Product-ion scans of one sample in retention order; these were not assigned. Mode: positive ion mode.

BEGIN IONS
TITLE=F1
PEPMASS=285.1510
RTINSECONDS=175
73.0674 16
83.0548 9
86.0605 8
90.0908 9
96.0750 13
102.0967 12
110.1038 11
119.0548 18
121.0617 7
123.0771 21
123.0971 28
132.0532 7
134.1003 10
141.0677 10
141.0746 10
144.0835 16
145.0675 8
147.0425 7
147.0586 9
165.1395 16
173.1187 11
177.1091 9
177.1409 11
182.1286 8
204.0265 9
209.1795 8
213.0798 9
215.1185 13
221.1661 33
230.1002 8
249.1071 15
249.1595 100
254.1307 11
267.1628 8
267.1712 21
268.1628 8
END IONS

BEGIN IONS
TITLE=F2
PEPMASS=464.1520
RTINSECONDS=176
85.0303 100
91.0556 36
95.0163 15
97.0252 14
97.0303 21
99.0446 15
120.0794 31
127.0370 20
129.0537 27
131.0467 14
141.0183 77
142.0256 23
145.0474 58
145.0548 36
145.0592 15
152.0458 14
159.0268 14
159.0341 15
165.0685 15
195.1367 15
224.1106 25
232.0743 14
235.1577 14
283.9810 27
315.0943 28
356.2762 28
358.1125 14
385.1291 14
419.1248 17
423.1295 23
429.2208 19
446.0755 20
447.2312 31
447.2477 18
447.3099 17
464.1459 14
END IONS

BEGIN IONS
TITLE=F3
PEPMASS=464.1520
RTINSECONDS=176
72.0484 12
85.0272 28
85.0356 37
86.0354 7
91.0394 6
91.0537 21
91.0625 8
97.0255 9
100.1211 9
103.0410 10
109.0365 7
113.0291 8
123.0095 10
127.0350 14
127.0399 30
133.0904 7
141.0145 56
141.0239 100
141.1012 9
145.0493 37
152.0509 8
159.0283 15
159.0375 8
233.9106 6
238.1339 6
258.9600 12
267.0466 7
274.2292 12
279.1678 10
344.1579 7
367.2934 6
385.1390 18
402.1854 7
423.0602 7
446.2265 9
446.3051 13
END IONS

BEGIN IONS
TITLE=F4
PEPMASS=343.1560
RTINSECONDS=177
72.0784 5
87.0485 4
89.0525 4
100.1146 20
100.1199 7
104.0739 4
111.9265 4
114.0940 100
116.0754 7
120.0449 5
120.0879 4
131.0971 7
134.0583 7
140.0876 4
152.0329 4
167.0887 4
169.0772 6
169.1331 4
185.1028 6
200.1361 6
212.1504 8
213.2038 6
215.8457 5
219.0624 13
219.0969 4
226.0522 4
235.1281 4
245.9878 4
246.1339 10
256.1175 6
258.0304 4
261.9980 6
284.1701 5
312.1876 4
326.1640 4
326.1831 9
END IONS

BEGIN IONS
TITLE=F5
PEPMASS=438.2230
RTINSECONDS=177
68.0496 37
72.0837 34
114.1008 75
116.0338 69
144.1038 45
152.0488 39
156.0696 33
173.1246 50
199.1379 34
204.0262 33
204.1082 47
210.1230 37
218.9734 81
221.0738 59
228.0364 33
232.0200 77
234.1389 34
250.1261 34
252.9632 36
258.2206 44
276.1978 100
302.1898 41
307.1511 37
309.0815 44
316.1686 48
338.2016 37
367.1837 44
387.1250 42
392.2561 84
393.1707 36
402.0816 47
402.2418 42
403.2243 37
417.1809 42
419.6948 41
421.0605 59
END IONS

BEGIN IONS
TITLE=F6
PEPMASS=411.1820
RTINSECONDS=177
100.1148 42
143.0003 24
150.0783 24
164.1157 59
170.1084 39
179.1255 29
201.0173 28
203.0589 39
211.1035 27
211.1115 24
217.0162 31
228.0423 25
228.1404 48
236.1315 45
243.1193 65
246.0155 35
264.0133 29
265.0621 26
281.1588 27
303.1236 33
306.1276 26
309.2071 25
328.0882 38
335.0956 31
347.9565 28
348.0316 38
349.1989 25
349.2175 100
350.2193 25
352.1522 37
359.1019 26
367.2295 47
377.2544 44
384.0845 45
395.1048 42
411.1822 34
END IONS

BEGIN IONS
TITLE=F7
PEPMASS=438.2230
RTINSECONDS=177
84.0815 29
107.0494 32
112.0870 31
144.0660 39
144.1025 43
169.0891 34
172.0756 34
177.0640 32
182.0647 30
187.1112 31
191.9754 100
203.0343 36
212.1073 34
221.0799 38
235.9534 32
236.0022 31
244.9732 31
281.0587 35
292.1738 40
299.1320 48
305.1518 32
309.0450 40
312.2694 30
317.0531 48
323.1255 30
341.1213 45
342.1605 32
360.2123 44
367.1451 44
379.1735 31
386.0982 40
391.0903 31
395.1815 39
408.0547 43
421.1991 34
421.2395 52
END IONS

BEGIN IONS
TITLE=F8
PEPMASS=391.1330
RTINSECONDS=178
120.0794 51
134.1013 34
156.0821 51
165.0995 53
169.0581 37
176.1107 30
178.0552 38
179.0779 29
192.1152 33
193.0957 29
211.0531 29
219.1537 30
223.1096 32
228.0877 64
234.1129 37
242.0804 56
245.0373 33
263.0513 32
265.0991 100
274.1079 38
275.1882 31
284.1475 30
304.1595 33
315.2224 39
325.0896 40
327.1713 41
332.1512 39
338.1474 34
345.1633 47
346.2572 36
350.0758 33
350.0988 68
361.2112 38
363.1572 30
373.2306 40
374.2112 57
END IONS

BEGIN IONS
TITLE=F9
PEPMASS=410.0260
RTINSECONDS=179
100.1113 22
100.1180 49
201.0021 20
201.1272 22
203.0930 22
204.0590 96
204.0745 100
215.0729 20
235.0644 22
253.1216 79
255.1737 22
260.1023 30
265.1222 62
275.0612 61
276.2301 22
279.0535 22
281.1434 20
294.0588 22
294.1217 37
301.0074 28
324.1146 20
332.2053 39
333.0469 25
348.2438 26
349.2077 31
349.2205 36
352.1339 24
366.1183 34
374.2018 49
374.2998 59
375.1535 30
379.1788 26
392.1924 46
392.2643 26
393.2108 39
399.2459 26
END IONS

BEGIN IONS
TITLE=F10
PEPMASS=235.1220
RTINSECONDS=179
68.0111 4
77.0356 5
79.0555 5
84.0881 9
93.0720 7
94.0455 15
97.1001 10
105.0350 100
108.0822 5
115.0593 5
118.0835 5
124.0855 6
125.0268 7
130.0647 8
131.0500 7
134.0664 5
136.0052 5
137.0832 5
143.0857 6
147.0428 6
152.0720 8
154.0492 18
161.1027 5
180.0859 8
189.0741 9
189.1008 6
190.0920 7
191.1517 5
192.0991 5
192.1095 5
194.0598 9
195.0294 5
203.0827 10
204.1613 7
218.0797 7
218.1252 7
END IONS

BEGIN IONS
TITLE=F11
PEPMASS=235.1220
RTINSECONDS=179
77.0404 5
95.0629 6
99.9906 5
105.0339 100
106.0372 5
108.0470 5
115.0599 8
118.0725 5
119.9845 7
120.0450 11
122.9725 10
123.0611 5
125.0380 6
134.0619 18
137.0768 5
137.1048 7
142.0050 6
144.0471 5
147.0847 7
151.0823 10
153.0802 5
154.0486 18
161.0893 5
162.0915 5
164.0731 6
164.1165 17
175.0682 6
175.1066 9
176.1017 6
176.1111 15
179.0838 7
182.0788 7
186.0718 5
217.1084 6
219.1255 6
235.1190 12
END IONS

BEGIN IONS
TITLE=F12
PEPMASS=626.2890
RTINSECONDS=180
121.0674 18
129.0970 14
129.1207 18
130.0997 12
130.1083 21
147.1243 50
171.0831 15
239.0328 18
245.1084 14
282.0865 14
293.1577 100
293.1732 31
299.1613 15
302.1212 23
328.1558 14
374.0444 14
382.9435 13
390.1460 14
393.1029 13
437.3048 13
464.2432 46
464.2632 13
481.2843 19
506.2212 14
521.2222 19
523.1940 15
543.1898 21
554.2708 16
564.3651 14
566.1304 13
583.2902 26
589.9446 27
609.2932 24
609.3588 13
610.3015 13
618.3073 15
END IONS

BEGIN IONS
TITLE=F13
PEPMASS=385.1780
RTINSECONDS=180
84.0482 9
99.0496 11
100.1130 22
127.0473 9
127.0872 11
133.0914 10
141.1403 9
150.0910 9
155.1194 9
157.0317 9
171.1133 9
173.1465 11
184.0077 10
199.1293 13
204.0837 11
213.2014 17
214.0421 10
215.1405 9
228.1457 15
239.0063 10
242.0774 12
242.1026 11
277.1110 11
282.0874 13
284.9211 12
295.1151 8
313.1377 9
322.1405 9
340.0843 10
342.1747 8
349.1412 8
362.2041 15
367.1136 11
367.1699 15
368.2912 15
385.1811 100
END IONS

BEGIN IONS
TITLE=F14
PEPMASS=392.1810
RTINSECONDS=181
85.0289 9
123.0609 8
133.0926 9
135.1133 9
153.0912 10
154.0876 12
164.0329 10
173.0703 10
183.0979 10
203.0993 9
216.0001 10
216.0611 12
217.1396 8
235.1043 8
246.1252 10
280.1301 11
284.1951 13
290.0500 10
290.0649 69
298.0253 11
310.1819 21
311.0840 13
315.1043 9
329.1986 9
346.2006 100
347.1948 25
347.2074 11
349.1321 23
349.1499 14
356.1857 22
357.2395 8
357.2725 8
362.1830 10
374.2089 20
375.1767 11
375.2286 8
END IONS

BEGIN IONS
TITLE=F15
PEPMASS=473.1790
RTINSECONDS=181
72.0775 36
109.0334 40
113.0804 45
132.1041 35
186.1340 69
188.0768 71
212.1047 48
220.9727 37
238.0028 39
241.1631 68
244.1584 40
246.0054 56
253.0409 35
274.1271 57
281.2227 37
288.0627 40
296.1172 93
299.1353 40
312.1950 100
314.6828 40
315.1649 40
339.0469 40
343.0789 48
348.1621 37
354.0500 36
356.2488 44
391.2087 67
392.1961 47
397.1487 72
429.1763 52
431.1853 40
437.2274 89
442.1606 69
443.7239 57
455.3129 36
456.2320 52
END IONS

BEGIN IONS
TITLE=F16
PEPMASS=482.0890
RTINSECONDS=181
70.0676 18
84.0876 28
138.0566 31
143.0270 31
144.1154 21
148.1131 91
174.0798 18
174.1473 20
174.1619 26
177.0663 20
202.0070 21
202.0610 25
215.1437 39
235.1140 28
254.1364 45
258.1869 33
260.0471 19
265.1164 20
290.2129 34
293.1935 31
305.1438 18
309.1847 21
309.2062 36
316.1265 21
317.0866 65
330.2119 18
334.1865 28
350.0295 19
382.1607 18
384.1295 34
411.2767 19
423.2618 39
423.2787 100
423.3017 27
424.2935 43
464.2407 22
END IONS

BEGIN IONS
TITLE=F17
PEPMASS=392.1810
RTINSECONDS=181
123.0447 7
125.0181 7
201.1293 10
204.1516 13
216.1328 9
235.1006 8
240.1151 9
245.0466 7
246.1151 7
246.1247 13
269.1241 8
280.0971 7
281.1712 11
284.1069 8
284.2042 9
290.0618 83
304.0513 9
306.0597 12
310.1761 14
311.1755 15
333.1419 7
344.1960 9
346.1846 11
346.2074 100
347.1771 11
347.1986 21
347.2187 34
349.1377 39
356.1812 18
356.1978 10
358.2241 8
362.1999 8
374.1684 11
374.2361 8
375.1631 9
375.1931 10
END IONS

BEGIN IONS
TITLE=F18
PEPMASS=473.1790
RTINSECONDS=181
100.1161 33
113.0655 28
114.0931 27
130.0651 30
136.1103 26
143.1216 34
145.0554 26
147.0639 77
147.1285 43
155.0776 31
161.0970 33
167.0339 27
173.0988 40
179.0543 40
185.0609 31
186.0817 27
200.1324 100
215.0693 34
229.1164 37
241.1565 29
244.1064 40
247.1584 36
256.0939 37
292.1488 44
295.0709 43
297.1808 46
304.1224 33
326.0817 39
353.0634 40
413.2047 49
427.1187 30
428.1933 31
437.3018 27
455.0821 28
455.1607 28
455.3376 39
END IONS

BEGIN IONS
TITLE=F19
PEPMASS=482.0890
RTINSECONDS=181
112.1149 13
122.0255 10
136.0418 17
148.1150 41
185.0494 15
197.1041 12
229.0706 12
229.1457 17
242.1859 11
256.1329 10
261.1040 11
264.1410 8
285.0688 8
295.1139 10
303.2226 23
305.8459 8
309.1091 9
309.1329 9
309.1953 10
317.0815 25
318.0876 12
321.1858 10
325.1006 8
360.1002 8
375.1067 12
376.1243 9
386.0821 8
397.2525 13
418.1274 8
420.2247 13
423.2815 100
424.2227 10
424.2747 15
459.1208 9
464.2632 10
467.1397 18
END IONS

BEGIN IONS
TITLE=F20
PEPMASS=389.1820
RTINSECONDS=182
84.0840 7
110.0835 11
127.0612 10
130.0527 7
137.0477 13
140.0838 10
159.9411 6
201.0672 8
205.0923 9
210.1935 6
219.1017 7
225.0834 7
241.1592 11
253.1499 10
269.1378 12
281.1333 11
285.0672 13
287.1551 8
291.1534 8
303.1573 7
314.2216 11
318.2142 10
319.0966 6
321.1585 19
333.0981 17
339.1754 82
347.1231 8
348.0854 7
349.1798 16
353.1820 25
353.1955 18
354.0983 7
371.1895 78
371.2033 100
372.1990 36
382.0969 8
END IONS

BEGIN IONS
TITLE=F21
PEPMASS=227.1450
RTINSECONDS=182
55.0551 14
71.9198 5
72.9412 4
83.0859 6
83.0911 7
84.0901 4
86.1007 4
91.0560 4
94.0697 4
100.0764 4
100.1119 100
100.1191 41
101.1163 24
103.0545 9
106.0261 6
110.0175 4
115.0529 4
130.0499 6
131.0936 6
137.0960 7
140.0293 7
144.1393 10
149.0978 4
156.0672 4
156.0878 4
156.1173 4
165.1327 7
169.0801 5
184.0833 7
185.0674 7
198.0598 6
200.0702 18
200.0784 7
209.1624 6
212.1303 6
213.1337 7
END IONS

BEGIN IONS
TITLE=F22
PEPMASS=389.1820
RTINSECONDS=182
85.0383 7
110.0374 9
114.0900 10
116.0789 7
126.0547 7
130.0907 7
131.9548 7
153.0597 7
164.1154 10
181.0942 13
185.9627 10
208.0605 16
210.1877 9
218.1263 11
225.1107 13
246.1064 7
253.1361 11
260.1479 7
263.1065 10
286.7927 7
314.2123 19
324.1375 11
327.2231 15
332.0346 7
332.0907 11
339.1837 57
345.1508 13
345.1691 7
349.1761 34
353.1780 10
357.1133 9
371.1707 13
371.1964 100
372.1920 23
372.2113 29
389.1877 35
END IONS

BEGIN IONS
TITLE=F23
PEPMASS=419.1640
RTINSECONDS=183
100.1098 8
140.0775 9
144.0951 9
153.9748 5
171.1168 5
174.0574 17
179.0816 14
180.1126 5
220.0021 5
225.0842 27
235.0473 5
235.1048 28
244.1318 8
252.0765 5
257.1536 8
286.0991 5
295.0761 5
300.0312 6
303.1143 7
313.2021 7
317.0802 5
322.1261 23
322.1393 100
322.1907 8
322.2151 5
323.1382 13
325.1144 5
337.0555 5
360.1603 5
363.1588 5
375.2241 9
391.1956 8
391.2318 6
391.2812 5
401.1794 8
402.1041 5
END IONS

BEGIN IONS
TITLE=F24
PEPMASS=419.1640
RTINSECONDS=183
138.0528 18
148.1174 14
149.0275 8
153.0837 17
156.1425 14
191.1096 9
199.0483 8
225.0744 20
225.0842 18
235.1173 12
238.0883 15
247.1559 8
256.1489 11
257.1530 9
261.9979 8
262.0903 9
273.1697 17
291.1148 9
304.1410 9
308.0354 9
315.0645 11
317.1466 11
319.2394 9
322.1343 100
323.1498 40
337.2369 13
339.2239 12
340.1988 12
341.0981 11
356.0987 10
376.1587 10
377.1104 11
385.6657 9
391.1843 10
401.1945 12
402.2572 9
END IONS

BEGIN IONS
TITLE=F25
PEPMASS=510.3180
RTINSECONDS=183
116.0740 14
125.0714 15
131.0511 45
148.1152 41
156.1472 35
174.1586 27
191.0760 16
199.1181 14
211.1394 18
217.1548 16
245.1052 16
246.8945 16
251.1016 13
291.1411 24
308.6685 27
309.1985 100
317.0901 27
347.1258 27
348.6604 16
348.7562 16
349.2024 14
356.7009 26
365.2285 23
375.1727 19
379.0274 16
395.2179 14
410.1409 18
412.1584 15
433.2540 34
449.2101 15
450.1364 20
451.2705 76
451.2924 23
452.3050 22
492.2379 20
493.2996 30
END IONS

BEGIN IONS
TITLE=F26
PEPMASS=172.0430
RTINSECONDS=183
77.0379 27
84.0526 46
89.0429 100
89.9435 85
90.9039 33
90.9675 25
94.0213 25
94.0287 79
94.0339 78
104.0484 46
104.0536 70
105.0675 23
115.0506 35
117.0288 25
117.0691 23
127.0567 32
128.0588 25
128.0665 22
142.0655 22
143.0724 27
145.0102 25
145.0288 75
145.0798 27
157.0375 37
170.0999 22
END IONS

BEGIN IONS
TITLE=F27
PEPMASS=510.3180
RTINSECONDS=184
86.1008 19
104.1115 18
108.0722 10
174.1736 9
181.0695 11
184.1430 11
185.0930 10
190.1358 15
250.1187 13
262.1660 9
266.0536 9
274.1156 9
289.1190 12
303.2161 16
306.0910 11
309.1909 35
309.2082 14
324.1042 19
325.1880 9
332.0825 35
337.1937 17
340.0868 9
350.1893 14
363.0950 12
376.1871 12
392.2061 10
411.1814 10
423.2806 15
433.2662 13
451.2742 100
452.1449 10
452.2743 24
452.2867 20
466.1656 15
474.1311 14
478.3282 15
END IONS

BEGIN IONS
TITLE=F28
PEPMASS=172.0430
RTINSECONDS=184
72.9384 43
89.0395 59
89.9331 29
89.9395 26
90.9036 32
90.9097 29
90.9774 26
92.0516 29
94.0265 91
94.0378 64
97.0161 26
98.0074 29
103.0542 75
104.0486 38
104.0542 78
112.9598 45
115.0585 67
116.0488 71
117.0300 26
117.0610 26
117.0712 78
120.0556 45
128.0629 49
129.0377 30
129.9807 30
132.0856 35
144.0779 28
144.0889 35
145.0289 100
157.0892 95
158.0675 29
158.0819 58
END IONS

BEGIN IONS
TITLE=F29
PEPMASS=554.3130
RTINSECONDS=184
136.0873 3
148.1059 6
148.1158 15
148.1257 5
157.1316 4
174.1563 4
174.1656 4
213.1327 3
229.1467 4
245.0916 4
250.1251 3
303.2180 5
309.1943 19
309.2077 3
337.1925 6
337.2070 6
349.1951 6
423.2758 19
423.2937 4
424.2720 6
424.2940 3
433.2591 6
434.2543 2
434.2719 4
439.1368 3
451.2718 47
452.2576 5
452.2785 12
478.2690 3
482.3385 10
482.3549 8
483.3480 3
483.3647 5
510.3435 100
511.3523 35
554.3149 2
END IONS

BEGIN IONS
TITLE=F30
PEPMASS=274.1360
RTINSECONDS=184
74.0253 12
91.0567 7
95.0805 7
99.0112 8
104.0479 6
112.0541 9
113.0233 8
116.0357 10
117.0292 8
127.0980 6
128.0637 9
130.0495 7
135.1153 8
144.0632 8
147.0549 7
156.1054 6
157.0531 13
161.0294 7
173.1155 7
185.0046 6
188.0177 6
192.1180 8
195.0373 8
196.0409 14
196.1653 6
210.1570 7
213.0750 7
228.1041 7
235.1436 6
241.0843 6
244.1726 100
245.1728 7
246.1371 6
247.1028 6
258.1745 6
269.1259 6
END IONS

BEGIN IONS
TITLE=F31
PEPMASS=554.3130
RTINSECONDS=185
131.0530 3
148.1124 14
148.1211 5
157.1317 4
157.1529 3
158.1414 3
174.1580 7
175.1647 2
184.1460 4
229.1523 3
229.1627 4
250.1217 3
257.1708 4
303.2286 2
309.1955 24
309.2090 8
310.2050 10
337.1881 9
338.2058 6
347.2157 4
349.1922 5
350.6516 3
423.2724 23
423.2944 3
424.2778 7
433.2627 17
433.2832 6
434.2581 3
451.2723 79
452.2744 18
452.2967 4
479.3309 2
482.3558 21
483.3521 11
510.3453 100
511.3490 37
END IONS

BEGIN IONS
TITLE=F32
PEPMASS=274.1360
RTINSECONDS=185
88.0436 16
101.9498 7
106.0534 7
109.0661 6
110.0786 11
118.0680 6
124.0760 6
129.0710 6
130.9455 7
131.0768 11
132.0622 6
134.0437 9
134.9247 8
144.0312 7
144.0566 8
147.0028 9
147.0948 11
147.1077 16
153.0736 8
156.1108 24
160.0275 9
161.0720 8
168.0931 11
173.0361 9
174.0742 6
184.0504 6
214.0630 8
220.1421 7
226.1570 7
228.1406 10
233.0599 8
244.1703 100
245.1691 19
245.1824 7
256.0807 16
269.2063 8
END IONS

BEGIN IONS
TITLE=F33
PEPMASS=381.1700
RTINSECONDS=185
83.0889 23
94.0716 12
100.1112 75
100.1179 100
102.0865 22
130.1630 13
136.0733 26
136.9421 22
154.0515 25
164.0792 15
165.0702 20
176.0395 17
177.0500 15
180.1091 24
181.1069 21
185.0496 14
197.0602 13
204.0096 20
207.0702 13
208.0550 13
218.1343 15
223.0775 20
223.0951 62
237.0876 41
239.1122 23
240.1423 13
246.0951 21
264.0681 23
265.1243 23
280.0967 20
281.1189 19
291.1212 16
336.2036 16
345.1962 14
363.1978 13
363.2274 14
END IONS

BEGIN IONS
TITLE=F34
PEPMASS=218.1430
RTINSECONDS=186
55.0562 4
67.0626 6
79.0510 5
86.0407 6
91.0570 8
92.0217 5
92.0305 16
92.0588 4
95.0824 8
95.0884 5
109.0418 5
115.0523 10
115.0631 8
118.0706 8
118.9212 4
119.0358 100
128.0465 9
128.0548 15
131.0734 6
132.0424 8
132.0484 7
140.1072 7
149.9727 9
158.0827 10
159.0560 95
161.0564 5
165.0491 5
176.0815 6
176.1485 8
178.0542 8
182.1476 5
182.1590 9
187.1343 9
191.0875 6
201.0438 20
201.1452 5
END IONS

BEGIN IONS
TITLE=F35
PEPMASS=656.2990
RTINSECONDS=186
129.1086 7
147.1261 8
173.0971 9
215.1454 19
228.1420 22
281.1957 7
309.1804 8
323.1726 100
323.1948 17
324.1756 12
331.2077 7
332.0541 14
359.0100 11
363.0485 11
363.1034 8
364.0790 7
375.1832 9
375.2296 7
379.1437 11
380.0752 7
393.0345 7
455.1432 9
486.1802 9
494.2597 38
522.2480 14
535.2894 12
555.1341 8
559.7911 15
571.0914 8
594.1567 8
611.0780 14
611.1035 7
621.2170 11
623.9173 8
638.2845 13
639.2228 8
END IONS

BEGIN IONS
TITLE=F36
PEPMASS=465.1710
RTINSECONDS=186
109.0764 84
122.0622 43
126.0504 49
140.0551 49
140.0665 77
153.0528 45
156.0854 71
170.1143 57
196.1086 53
213.1227 53
217.1674 59
249.0950 51
258.1389 73
265.0060 49
280.1507 51
289.0241 90
316.0321 63
334.2423 100
335.0717 49
359.1192 51
365.1728 82
366.2213 69
367.0095 86
378.0634 49
381.2171 49
383.8833 47
399.1366 47
407.1669 71
413.0239 69
418.1364 51
437.2094 49
437.2491 49
447.1472 55
447.3085 51
449.0714 98
449.1595 53
END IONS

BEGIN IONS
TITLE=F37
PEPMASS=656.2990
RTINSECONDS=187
147.1259 31
147.1330 93
173.1034 26
177.0635 52
213.1231 26
246.1470 26
263.1258 26
264.9790 33
281.9818 26
299.1397 26
300.2045 38
305.1553 28
309.7580 30
310.1747 30
323.1594 53
323.1710 100
324.1739 79
327.1324 32
363.1662 49
369.7896 70
392.6566 32
411.1917 58
422.0546 53
452.5550 36
471.2914 33
477.2529 45
494.2584 50
494.2687 28
533.1626 28
555.8874 30
568.7100 34
575.3005 32
597.1495 28
597.2328 30
633.1423 37
638.1783 33
END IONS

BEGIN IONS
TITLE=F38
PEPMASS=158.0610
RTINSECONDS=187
71.9299 10
83.0819 9
83.0871 33
91.0546 39
104.0441 12
115.0544 100
116.9319 9
117.0575 12
117.0732 11
141.0682 18
142.0621 22
143.0765 41
144.0544 14
155.9899 12
156.0824 9
END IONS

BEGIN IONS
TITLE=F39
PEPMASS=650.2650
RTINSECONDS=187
83.0477 6
135.1203 5
173.1081 7
189.1112 5
190.0817 6
220.7447 6
245.1151 6
247.1286 5
276.1778 5
294.1714 5
294.1905 19
299.1689 7
310.1877 10
312.0915 5
324.1642 5
331.1816 6
354.2357 16
355.0901 5
466.1350 6
474.2445 100
474.2624 84
475.2554 35
476.3132 7
498.2706 5
508.7016 5
556.7295 6
561.6230 5
591.1109 7
609.1769 7
617.4375 7
618.3133 9
632.8461 11
633.1788 15
633.2213 6
634.3423 6
642.2424 6
END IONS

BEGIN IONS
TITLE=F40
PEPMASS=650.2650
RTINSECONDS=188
131.1301 9
196.0595 9
204.0710 7
225.0309 7
233.1221 7
288.1263 7
324.1387 8
380.1036 7
380.1881 7
388.1025 8
393.2211 8
454.1750 9
462.2137 11
469.0761 12
474.1116 11
474.2248 7
474.2513 100
474.2662 31
475.2517 7
489.7176 10
501.0924 7
517.2122 8
547.1630 7
548.8050 13
555.0851 22
570.1663 8
575.1334 13
603.9811 7
607.3677 11
614.1811 10
616.3894 10
628.7036 13
632.3387 9
635.1906 7
635.6625 21
641.3315 12
END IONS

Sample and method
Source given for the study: cover crops
Preparation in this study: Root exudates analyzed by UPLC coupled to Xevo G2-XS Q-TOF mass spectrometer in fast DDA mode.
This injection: material: root exudate
Data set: CoverCrop RootExudates LCMS/MS DDA
Accession: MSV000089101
